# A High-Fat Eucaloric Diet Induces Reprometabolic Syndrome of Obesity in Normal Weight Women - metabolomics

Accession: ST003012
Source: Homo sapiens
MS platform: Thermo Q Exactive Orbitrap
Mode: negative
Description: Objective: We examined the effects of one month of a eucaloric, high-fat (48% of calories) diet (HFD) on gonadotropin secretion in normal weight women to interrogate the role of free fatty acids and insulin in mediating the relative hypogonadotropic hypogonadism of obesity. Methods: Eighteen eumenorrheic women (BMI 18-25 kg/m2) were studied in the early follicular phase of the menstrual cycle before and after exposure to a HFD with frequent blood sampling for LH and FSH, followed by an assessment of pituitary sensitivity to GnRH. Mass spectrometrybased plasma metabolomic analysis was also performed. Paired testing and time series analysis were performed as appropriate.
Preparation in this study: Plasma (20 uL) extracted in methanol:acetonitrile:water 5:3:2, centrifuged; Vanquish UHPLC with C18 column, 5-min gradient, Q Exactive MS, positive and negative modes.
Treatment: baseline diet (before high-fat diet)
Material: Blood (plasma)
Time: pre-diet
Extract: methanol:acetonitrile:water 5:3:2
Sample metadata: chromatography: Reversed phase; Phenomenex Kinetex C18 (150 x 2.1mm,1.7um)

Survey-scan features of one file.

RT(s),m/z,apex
226,766.540,1.5e6
226,726.545,5.3e5
226,775.549,4.7e5
227,519.391,1.0e6
227,742.540,5.1e5
227,160.935,4.8e5
227,826.562,2.5e6
227,184.915,6.5e5
227,852.577,5.2e5
227,112.984,5.7e6
228,128.034,2.6e6
228,100.932,2.6e6
228,144.922,1.5e6
228,115.919,8.2e5
228,87.007,6.1e5
228,343.995,1.8e6
228,566.347,7.1e5
228,568.363,7.5e5
229,127.000,3.5e6
229,121.028,1.3e6
229,88.003,7.9e5
229,588.332,5.3e5
229,141.016,4.7e6
229,582.379,8.2e5
229,580.363,7.9e5
229,602.347,5.6e5
229,119.034,4.8e5
229,158.938,3.1e6
230,135.970,6.0e5
230,194.905,3.0e6
230,235.974,1.1e6
230,173.104,1.0e6
230,195.905,5.0e5
230,145.097,4.9e5
230,118.926,1.2e6
231,116.927,4.3e7
233,554.347,1.4e6
233,540.331,1.1e6
233,389.310,5.8e5
233,236.971,5.6e5
